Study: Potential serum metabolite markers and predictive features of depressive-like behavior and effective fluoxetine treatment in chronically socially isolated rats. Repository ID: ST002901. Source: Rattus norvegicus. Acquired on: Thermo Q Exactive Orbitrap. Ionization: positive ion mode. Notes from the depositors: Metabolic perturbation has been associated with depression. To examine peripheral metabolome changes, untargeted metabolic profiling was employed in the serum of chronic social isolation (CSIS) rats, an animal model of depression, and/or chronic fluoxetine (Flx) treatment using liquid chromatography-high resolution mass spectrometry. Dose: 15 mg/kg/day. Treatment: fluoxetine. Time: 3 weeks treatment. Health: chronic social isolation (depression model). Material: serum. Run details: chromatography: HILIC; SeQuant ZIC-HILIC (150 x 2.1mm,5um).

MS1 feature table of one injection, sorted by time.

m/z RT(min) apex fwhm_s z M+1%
119.060 1.55 7.0e5 13 - -
158.081 1.55 5.7e5 13 - -
194.081 1.55 5.4e5 10 - -
112.075 1.55 5.3e5 13 - -
141.102 1.55 5.0e5 13 - -
281.058 1.55 4.7e5 13 - -
125.071 1.55 4.6e5 13 - -
172.096 1.55 4.4e5 13 - -
198.112 1.55 4.0e5 13 - -
160.096 1.55 4.0e5 13 - -
186.112 1.55 4.0e5 20 - -
124.075 1.55 3.7e5 13 - -
83.058 1.55 3.5e5 23 - -
144.102 1.55 3.5e5 13 - -
152.070 1.55 3.2e5 13 - -
125.096 1.55 2.9e5 13 - -
61.040 1.55 2.9e5 69 - -
164.070 1.55 2.6e5 13 - -
137.071 1.55 2.5e5 13 - -
155.081 1.55 2.5e5 13 - -
142.086 1.55 2.5e5 13 - -
367.210 1.55 2.5e5 10 - -
183.112 1.55 2.4e5 13 - -
244.117 1.55 2.2e5 16 - -
128.070 1.55 2.1e5 16 - -
181.097 1.55 2.0e5 13 - -
227.138 1.55 2.0e5 13 - -
170.081 1.55 1.8e5 10 - -
255.112 1.55 1.8e5 23 - -
148.075 1.55 1.6e5 13 - -
296.134 1.55 1.6e5 20 - -
80.049 1.55 1.5e5 13 - -
140.070 1.55 1.5e5 13 - -
251.138 1.55 1.4e5 23 - -
144.065 1.55 1.4e5 13 - -
167.081 1.55 1.3e5 32 - -
72.081 1.55 1.3e5 99 - -
182.081 1.55 1.2e5 16 - -
206.117 1.55 1.2e5 20 - -
79.041 1.55 1.1e5 13 - -
211.107 1.55 1.1e5 13 - -
216.123 1.55 1.0e5 20 - -
214.107 1.55 1.0e5 23 - -
357.205 1.55 8.4e4 20 - -
136.075 1.55 7.6e4 19 - -
190.107 1.55 7.3e4 19 - -
167.070 1.55 7.3e4 13 - -
143.081 1.55 7.1e4 34 - -
238.106 1.55 6.8e4 16 - -
373.200 1.55 6.3e4 23 - -
391.211 1.55 5.9e4 13 - -
132.065 1.61 7.0e5 10 - -
169.097 1.61 3.8e5 10 - -
213.123 1.61 3.1e5 13 - -
141.066 1.61 2.5e5 13 - -
188.070 1.61 2.0e5 10 - -
128.107 1.61 2.0e5 16 - -
301.117 1.61 1.8e5 13 - -
189.094 1.61 1.6e5 13 - -
114.055 1.61 1.6e5 16 - -
225.123 1.61 1.5e5 10 - -
110.060 1.61 1.4e5 13 - -
208.133 1.61 1.3e5 13 - -
205.097 1.61 1.1e5 16 - -
76.039 1.61 9.0e4 13 - -
237.123 1.61 8.8e4 23 - -
232.117 1.61 8.4e4 19 - -
93.045 1.61 6.3e4 30 - -
122.060 1.61 4.5e4 16 - -
177.102 1.66 3.3e5 13 - -
104.070 1.66 3.2e5 13 - -
83.080 1.66 2.6e4 19 - -
86.023 1.66 2.0e4 30 - -
432.279 1.71 1.2e6 10 - -
134.096 1.71 3.9e5 10 - -
151.086 1.71 2.5e5 26 - -
240.142 1.71 2.3e5 16 - -
103.955 1.71 6.3e4 57 - -
210.112 1.71 4.3e4 19 - -
184.096 1.77 9.2e5 20 - -
60.045 1.77 5.8e5 13 - -
299.138 1.77 5.4e5 13 - -
149.107 1.77 2.6e5 13 - -
171.112 1.77 2.2e5 29 - -
210.148 1.77 1.2e5 23 - -
71.013 1.77 4.1e4 46 - -
178.063 1.82 6.4e5 13 - -
205.133 1.82 6.3e5 20 - -
155.070 1.82 6.3e5 10 - -
269.094 1.82 5.0e5 13 - -
135.055 1.82 4.1e5 13 - -
175.047 1.82 4.1e5 13 - -
155.072 1.82 3.6e5 13 - -
133.076 1.82 2.6e5 10 - -
67.042 1.82 2.5e5 55 - -
168.065 1.82 1.4e5 10 - -
66.034 1.82 9.9e4 89 - -
145.985 1.82 9.6e4 57 - -
125.008 1.82 6.0e4 29 - -
446.258 1.82 5.8e4 13 - -
139.119 1.82 5.6e4 42 - -
77.037 1.82 5.5e4 29 - -
74.096 1.88 4.0e5 26 - -
243.101 1.88 2.8e5 13 - -
166.049 1.88 1.9e5 13 - -
340.084 1.88 1.8e5 13 - -
121.076 1.88 1.1e5 13 - -
207.149 1.88 7.2e4 20 - -
182.117 1.88 6.7e4 49 - -
608.383 1.88 6.1e4 32 - -
100.112 1.88 4.2e4 53 - -
106.052 1.88 4.1e4 49 - -
475.334 1.93 6.3e5 10 1 25
128.062 1.93 5.3e5 20 - -
115.054 1.93 3.2e5 16 1 16
199.107 1.93 1.7e5 20 - -
102.066 1.93 1.0e5 85 - -
224.012 1.93 5.2e4 20 - -
126.091 1.99 9.0e5 10 - -
72.163 1.99 5.5e5 13 - -
224.065 1.99 4.8e5 23 - -
72.274 1.99 1.7e5 13 - -
168.048 1.99 1.3e5 20 - -
224.123 1.99 1.2e5 16 - -
127.021 1.99 1.1e5 26 - -
246.065 1.99 1.1e5 26 - -
179.025 1.99 9.5e4 36 - -
223.995 1.99 8.9e4 36 - -
83.052 1.99 8.1e4 29 - -
154.023 1.99 6.8e4 23 - -
179.044 1.99 6.5e4 36 - -
70.065 1.99 6.2e4 99 - -
83.040 1.99 5.0e4 52 - -
408.204 2.04 8.8e5 13 - -
221.110 2.04 7.0e5 16 - -
129.070 2.04 4.3e5 33 1 12
156.102 2.04 3.8e5 16 - -
652.477 2.04 3.4e5 13 - -
125.107 2.04 2.5e5 10 - -
410.200 2.04 2.4e5 10 - -
226.065 2.04 2.3e5 26 - -
643.428 2.04 2.3e5 16 - -
224.104 2.04 2.2e5 23 - -
172.088 2.04 1.8e5 29 - -
182.036 2.04 1.6e5 26 - -
224.049 2.04 1.6e5 16 - -
152.026 2.04 1.6e5 33 - -
180.101 2.04 1.3e5 20 - -
207.040 2.04 1.1e5 29 - -
224.056 2.04 1.1e5 29 - -
85.067 2.04 9.9e4 65 - -
224.114 2.04 8.8e4 16 - -
89.037 2.04 8.5e4 13 - -
149.014 2.04 7.0e4 19 - -
141.069 2.04 6.6e4 43 - -
171.080 2.04 6.5e4 26 - -
143.073 2.04 6.1e4 16 - -
63.022 2.04 5.8e4 16 - -
67.053 2.04 4.0e4 23 - -
75.022 2.04 3.8e4 19 - -
520.331 2.09 1.2e6 16 1 17
165.046 2.09 1.1e6 33 - -
248.083 2.09 5.9e5 26 1 19
207.047 2.09 5.8e5 23 - -
141.010 2.09 5.7e5 29 1 11
60.045 2.09 5.4e5 20 - -
140.026 2.09 4.5e5 29 - -
207.049 2.09 4.1e5 26 - -
154.077 2.09 3.8e5 26 - -
164.074 2.09 3.1e5 10 - -
177.046 2.09 2.4e5 36 - -
225.075 2.09 2.4e5 26 - -
116.061 2.09 2.0e5 19 - -
209.043 2.09 1.9e5 16 - -
285.097 2.09 1.2e5 13 - -
125.021 2.09 1.1e5 26 - -
114.010 2.09 1.1e5 23 - -
138.010 2.09 6.4e4 33 - -
137.014 2.09 6.3e4 26 - -
127.007 2.09 6.1e4 23 - -
116.007 2.09 6.0e4 23 - -
142.065 2.09 5.3e4 26 - -
131.081 2.09 5.1e4 26 - -
607.422 2.09 4.6e4 23 - -
224.092 2.15 1.4e6 20 - -
225.081 2.15 1.1e6 33 - -
128.062 2.15 8.9e5 16 1 14
151.031 2.15 7.7e5 29 1 9
224.098 2.15 6.8e5 26 1 22
447.159 2.15 6.2e5 23 1 28
138.994 2.15 5.5e5 33 1 10
115.054 2.15 4.9e5 16 1 11
376.134 2.15 4.7e5 10 - -
227.078 2.15 4.4e5 29 - -
144.093 2.15 3.0e5 26 - -
143.085 2.15 3.0e5 26 - -
224.120 2.15 2.7e5 23 - -
168.080 2.15 2.5e5 29 - -
224.062 2.15 2.5e5 26 - -
224.043 2.15 2.5e5 16 - -
